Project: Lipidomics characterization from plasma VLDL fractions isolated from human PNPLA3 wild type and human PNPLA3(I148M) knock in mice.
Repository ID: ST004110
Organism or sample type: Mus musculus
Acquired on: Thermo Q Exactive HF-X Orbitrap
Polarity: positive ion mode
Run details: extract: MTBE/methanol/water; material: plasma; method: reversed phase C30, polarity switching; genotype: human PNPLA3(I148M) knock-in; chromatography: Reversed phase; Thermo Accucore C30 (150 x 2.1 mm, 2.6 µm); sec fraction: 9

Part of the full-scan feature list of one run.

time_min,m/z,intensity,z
8.38,223.0700,3.2e5,-
8.38,751.6339,3.1e5,1
8.38,227.1006,1.1e5,-
8.38,398.3632,1.0e5,-
8.38,229.1914,1.0e5,-
8.38,786.6861,1.0e5,-
8.41,709.6822,1.7e5,-
8.41,265.0909,9.3e4,-
8.44,337.1983,9.5e4,-
8.46,393.2975,9.7e4,-
8.46,353.2299,9.3e4,-
8.50,309.1674,1.1e5,-
8.53,320.0360,1.1e5,-
8.53,675.6772,9.8e4,-
8.54,370.3317,9.6e4,-
8.54,319.0337,9.2e4,-
8.56,266.1386,1.2e5,-
8.57,776.2330,3.6e5,1
8.62,256.0869,1.0e5,-
8.63,251.2231,9.6e4,-
8.72,295.2129,1.0e5,-
8.72,335.2555,9.6e4,-
8.81,656.5100,9.5e4,-
8.90,229.1048,1.0e5,-
8.99,398.3631,9.8e4,-
9.00,256.0869,1.0e5,-
9.00,381.3404,9.6e4,-
9.02,340.3324,1.0e5,-
9.03,207.1494,9.3e4,-
9.03,335.2194,9.2e4,-
9.06,448.4001,1.0e5,-
9.09,295.2130,1.1e5,-
9.13,347.0583,9.7e4,-
9.15,432.2384,9.3e4,-
9.16,222.1714,9.1e4,-
9.18,281.1600,9.2e4,-
9.19,216.1596,9.7e4,-
9.21,378.3210,9.1e4,-
9.27,321.2038,1.0e5,-
9.30,512.5043,1.8e5,-
9.30,293.2700,1.0e5,-
9.36,227.1007,1.1e5,-
9.40,327.2018,9.7e4,-
9.47,385.2927,9.7e4,-
9.53,291.2724,1.0e5,-
9.59,447.3454,1.8e5,-
9.59,626.2162,1.1e5,-
9.59,517.2569,1.1e5,-
9.61,340.3576,2.1e5,-
9.62,307.0316,9.6e4,-
9.64,398.3630,9.2e4,-
9.67,786.6326,3.5e5,1
9.68,266.2228,1.0e5,-
9.70,546.4889,1.0e5,-
9.70,267.1932,9.5e4,-
9.72,356.9095,1.3e5,-
9.74,218.2116,1.0e5,-
9.74,381.3405,1.0e5,-
9.75,230.1752,1.1e5,-
9.75,254.1693,9.5e4,-
9.84,850.2522,2.7e5,1
9.84,270.1559,9.8e4,-
9.86,769.6098,1.3e5,-
9.86,339.2142,1.3e5,-
9.87,322.2528,1.6e5,-
9.87,256.0870,1.1e5,-
9.87,368.3160,1.0e5,-
9.90,283.2130,1.1e5,-
9.90,834.6159,9.6e4,-
9.96,215.2201,9.2e4,-
9.98,385.2928,1.1e5,-
9.98,240.1900,9.4e4,-
10.11,476.3070,1.1e5,-
10.11,347.0582,9.7e4,-
10.12,323.1459,1.0e5,-
10.12,328.2847,9.8e4,-
10.12,327.3009,9.4e4,-
10.12,211.1442,9.4e4,-
10.15,528.4995,1.0e5,-
10.15,327.2019,9.3e4,-
10.21,227.2120,9.1e4,-
10.23,239.0802,9.2e4,-
10.24,639.5831,2.0e5,1
10.24,313.1169,1.1e5,-
10.24,695.5493,1.1e5,-
10.24,225.1606,9.1e4,-
10.26,660.6094,2.2e5,-
10.26,746.6603,2.0e5,-
10.30,674.6206,3.7e5,1
10.30,307.2491,1.0e5,-
10.30,225.1962,9.7e4,-
10.31,241.0698,1.0e5,-
10.31,327.2019,9.4e4,-
10.34,280.0969,1.1e5,-
10.36,638.6285,3.0e5,1
10.36,265.1775,9.7e4,-
10.36,219.0860,9.3e4,-
10.36,354.2852,9.3e4,-
10.37,333.2399,1.3e5,-
10.37,249.1464,9.4e4,-
10.42,381.3406,1.2e5,-
10.46,353.1934,9.8e4,-
10.48,322.2529,1.6e5,-
10.51,800.5928,1.3e5,-
10.51,360.3237,9.5e4,-
10.52,266.1476,1.1e5,-
10.52,216.1596,1.0e5,-
10.54,421.3521,1.1e5,-
10.55,337.1984,9.4e4,-
10.56,531.4085,3.2e5,1
10.58,553.3904,1.8e5,-
10.58,204.1240,1.0e5,-
10.58,512.3015,9.4e4,-
10.59,293.1723,1.3e5,-
10.61,424.8970,1.1e5,-
10.62,725.6888,1.0e5,-
10.62,285.2982,1.0e5,-
10.65,268.1022,1.0e5,-
10.67,287.1829,9.3e4,-
10.68,248.1354,1.3e5,-
10.71,265.0909,1.1e5,-
10.73,706.5947,1.6e5,-
10.73,700.6373,1.2e5,-
10.73,245.1363,9.8e4,-
10.73,327.2017,9.2e4,-
10.76,238.1660,1.0e5,-
10.76,295.2492,9.6e4,-
10.77,251.2231,9.5e4,-
10.79,705.5914,3.5e5,-
10.79,271.1879,9.5e4,-
10.80,684.6129,3.1e5,-
10.80,256.0868,1.3e5,-
10.80,673.5298,9.2e4,-
10.82,874.5582,9.3e4,-
10.83,204.1174,1.2e5,-
10.83,215.1756,1.1e5,-
10.83,335.2194,1.0e5,-
10.83,551.2415,1.0e5,-
10.83,771.6729,9.5e4,-
10.84,267.1932,1.0e5,-
10.89,256.1542,9.3e4,-
10.90,663.6405,1.5e5,-
10.90,333.1527,1.1e5,-
10.92,240.1899,1.0e5,-
10.93,360.3238,1.1e5,-
10.93,356.2853,1.1e5,-
10.93,264.1812,1.0e5,-
10.93,293.1969,1.0e5,-
10.95,800.5929,1.6e5,-
10.98,226.0993,1.4e5,-
10.99,804.6059,1.0e5,-
11.01,318.3004,9.7e4,-
11.01,254.1693,9.2e4,-
11.04,487.3610,1.0e5,-
11.04,331.2091,9.9e4,-
11.05,381.1496,9.5e4,-
11.08,924.2709,2.1e5,1
11.11,249.1464,1.1e5,-
11.11,211.1693,9.5e4,-
11.11,204.1344,9.4e4,-
11.13,203.1505,1.1e5,-
11.13,227.1007,1.1e5,-
11.13,229.1047,9.2e4,-
11.18,671.6094,1.3e5,-
11.18,271.1766,1.0e5,-
11.20,251.2231,9.4e4,-
11.21,546.2858,1.0e5,-
11.21,689.5246,9.4e4,-
11.23,281.2336,1.1e5,-
11.24,353.2299,9.1e4,-
11.26,288.9220,2.2e5,-
11.26,251.1254,1.3e5,-
11.26,256.0871,1.0e5,-
11.32,260.1355,1.3e5,-
11.42,235.1916,1.0e5,-
11.46,242.1612,9.9e4,-
11.46,306.0315,9.6e4,-
11.48,350.2982,1.5e5,-
11.48,295.2129,1.0e5,-
11.48,320.0359,9.7e4,-
11.49,240.1531,1.3e5,-
11.51,540.5359,1.8e5,-
11.51,424.8972,9.3e4,-
11.54,239.0803,1.1e5,-
11.54,221.1014,9.7e4,-
11.54,746.6756,9.4e4,-
11.55,224.1502,1.4e5,-
11.57,285.2983,9.6e4,-
11.58,343.2245,9.2e4,-
11.61,231.1593,1.4e5,-
11.64,227.1871,2.0e5,-
11.64,270.1560,1.2e5,-
11.64,287.1829,9.5e4,-
11.64,235.1187,9.4e4,-
11.64,212.1759,9.3e4,-
11.67,211.1442,9.1e4,-
11.68,226.1380,9.7e4,-
11.68,271.1881,9.3e4,-
11.70,219.0860,1.2e5,-
11.70,238.1661,1.0e5,-
11.70,353.1933,9.7e4,-
11.71,257.1722,1.6e5,-
11.73,508.5823,1.5e5,-
11.73,241.0698,1.2e5,-
11.73,293.2089,1.2e5,-
11.73,256.0870,1.0e5,-
11.74,216.1458,1.2e5,-
11.76,356.2854,9.8e4,-
11.76,266.2228,9.5e4,-
11.77,219.1450,2.1e5,-
11.77,245.1363,1.0e5,-
11.77,319.0338,9.1e4,-
11.79,329.1934,1.7e5,-
11.79,405.1257,1.5e5,-
11.80,308.2433,1.5e5,-
11.83,429.3189,1.1e5,-
11.83,640.5882,9.6e4,-
11.85,517.2569,1.1e5,-
11.86,255.0751,1.3e5,-
11.86,313.1169,1.1e5,-
11.86,512.3015,1.0e5,-
11.89,230.1396,1.0e5,-
11.91,323.2191,1.2e5,-
11.91,327.3005,9.8e4,-
11.91,204.1240,9.6e4,-
11.92,249.1708,1.5e5,-
11.92,228.1457,1.4e5,-
11.92,550.5394,1.0e5,-
11.92,256.0869,9.9e4,-
11.94,245.1721,1.8e5,-
11.94,415.2116,1.5e5,-
11.94,245.1361,9.7e4,-
11.94,340.3325,9.5e4,-
11.95,211.0928,1.4e5,-
11.95,207.1494,9.8e4,-
11.95,263.1496,9.8e4,-
11.95,349.2350,9.5e4,-
11.96,240.1900,1.1e5,-
11.96,240.1707,1.1e5,-
11.96,328.2847,1.0e5,-
11.98,232.1546,2.0e5,-
11.98,215.1755,1.5e5,-
11.98,369.2980,1.4e5,-
11.98,673.5298,1.3e5,-
11.99,218.1082,1.2e5,-
11.99,535.5027,1.1e5,-
11.99,353.2297,1.0e5,-
11.99,847.6061,9.8e4,-
11.99,499.4040,9.8e4,-
11.99,225.1646,9.4e4,-
12.01,252.1448,1.8e5,-
12.01,209.1650,1.2e5,-
12.01,801.7286,1.1e5,-
12.01,216.1596,9.6e4,-
12.01,727.6733,9.6e4,-
12.03,457.2775,1.7e5,-
12.03,384.3260,1.4e5,-
12.03,772.6946,1.2e5,-
12.03,542.4271,1.2e5,-
12.03,267.1931,1.2e5,-
12.03,255.1451,1.1e5,-
12.03,386.3416,9.8e4,-
12.04,755.6780,3.0e5,1
12.04,758.6781,2.5e5,-
12.04,302.2338,1.5e5,-
12.04,227.1005,1.3e5,-
12.04,208.1333,1.1e5,-
12.04,246.1208,9.6e4,-
12.04,263.1867,9.3e4,-
12.05,508.5823,3.6e5,1
12.05,307.2491,1.1e5,-
12.05,306.0314,9.8e4,-
12.07,255.2180,1.8e5,-
12.07,338.2176,1.3e5,-
12.07,251.2232,1.1e5,-
12.07,353.1936,9.9e4,-
12.08,248.1242,1.5e5,-
12.08,345.0475,1.0e5,-
12.10,231.1351,1.3e5,-
12.10,294.9390,1.2e5,-
12.10,207.1495,9.4e4,-
12.12,309.1307,1.2e5,-
12.12,732.6891,1.1e5,-
12.13,370.3318,1.1e5,-
12.16,787.7104,1.5e5,-
12.16,364.3058,1.3e5,-
12.17,291.2538,1.2e5,-
12.17,225.1963,1.2e5,-
12.19,547.4001,2.0e5,-
12.19,297.1221,1.9e5,-
12.19,704.5801,1.2e5,-
12.19,476.3071,1.2e5,-
12.19,313.1169,1.1e5,-
12.20,255.0855,2.8e5,-
12.20,684.6128,2.8e5,-
12.20,231.1202,1.6e5,-
12.20,289.1622,1.5e5,-
12.20,256.0870,1.4e5,-
12.20,512.3016,1.4e5,-
12.20,567.4924,1.4e5,-
12.20,533.5412,1.3e5,-
12.20,277.2021,1.3e5,-
12.20,674.6203,1.1e5,-
12.20,327.3005,9.6e4,-
12.22,700.6369,3.2e5,-
12.22,647.6461,2.3e5,-
12.22,381.2979,2.0e5,-
12.22,337.1980,1.1e5,-
12.22,218.1081,1.0e5,-
12.23,339.1390,3.1e5,-
12.23,353.1546,3.0e5,-
12.23,375.3895,2.9e5,-
12.23,281.1222,2.7e5,-
12.23,265.0909,2.6e5,-
12.23,546.4890,2.5e5,1
12.23,268.1021,2.5e5,-
12.23,724.7063,1.8e5,-
12.23,455.3777,1.7e5,-
12.23,203.1505,1.7e5,-
12.23,344.1763,1.7e5,-
12.23,257.1360,1.6e5,-
12.23,283.2130,1.6e5,-
12.23,210.1604,1.5e5,-
12.23,311.1447,1.4e5,-
12.23,258.1562,1.2e5,-
12.23,367.1706,1.2e5,-
12.23,266.2227,1.2e5,-
12.23,386.3420,1.1e5,-
12.23,271.1767,1.1e5,-
12.25,283.0804,3.5e5,-
12.25,860.7660,3.3e5,-
12.25,388.8010,3.3e5,2
12.25,393.4220,3.1e5,-
12.25,757.6220,3.1e5,2
12.25,556.5307,3.0e5,-
12.25,279.1066,2.9e5,-
12.25,269.1721,2.5e5,-
12.25,663.6410,2.2e5,-
12.25,381.1497,2.2e5,-
12.25,577.5677,2.1e5,-
12.25,268.1763,2.0e5,-
12.25,276.1069,1.9e5,-
12.25,269.1609,1.9e5,-
12.25,551.2412,1.9e5,-
12.25,703.5756,1.8e5,-
12.25,800.7261,1.8e5,-
12.25,207.0855,1.7e5,-
12.25,220.9347,1.7e5,-
12.25,546.2856,1.5e5,-
12.25,240.1084,1.5e5,-
12.25,666.6073,1.4e5,-
12.25,478.4817,1.3e5,-
12.25,999.8715,1.3e5,-
12.25,266.1476,1.2e5,-
12.25,390.2979,1.2e5,-
12.26,814.7150,2.9e5,-
12.26,517.2571,2.7e5,-
12.26,750.7231,2.1e5,-
12.26,323.2188,1.9e5,-
12.26,283.2245,1.9e5,-
12.26,210.1796,1.9e5,-
12.26,998.2896,1.7e5,-
12.26,241.0698,1.7e5,-
12.26,309.1308,1.6e5,-
12.26,282.1175,1.6e5,-
12.26,280.1761,1.4e5,-
12.26,214.0501,1.3e5,-
12.26,265.1271,1.3e5,-
12.26,293.1723,1.3e5,-
12.26,409.2550,1.2e5,-
12.28,771.6946,2.0e5,-
12.28,266.1729,1.9e5,-
12.28,366.1396,1.8e5,-
12.28,1000.2898,1.7e5,-
12.28,265.2024,1.5e5,-
12.28,875.7570,1.5e5,-
12.28,280.0968,1.4e5,-
12.28,313.1619,1.4e5,-
12.28,595.5238,1.4e5,-
12.28,679.6359,1.4e5,-
12.28,331.2092,1.2e5,-
12.28,212.1759,1.1e5,-
12.29,213.1097,3.1e5,-
12.29,739.5738,3.1e5,-
12.29,339.3454,2.8e5,-
12.29,725.7250,1.5e5,-
12.29,751.6326,1.5e5,-
12.29,339.2141,1.4e5,-
12.29,295.2242,1.3e5,-
12.29,345.1885,1.3e5,-
12.29,251.2232,1.3e5,-
12.31,761.6903,1.9e5,-
12.31,369.3503,1.9e5,-
12.31,265.2388,1.6e5,-
12.31,252.1448,1.5e5,-
12.31,240.1532,1.4e5,-
12.31,311.2559,1.3e5,-
12.31,229.1048,1.3e5,-
12.31,408.3325,1.2e5,-
12.31,219.0860,9.4e4,-
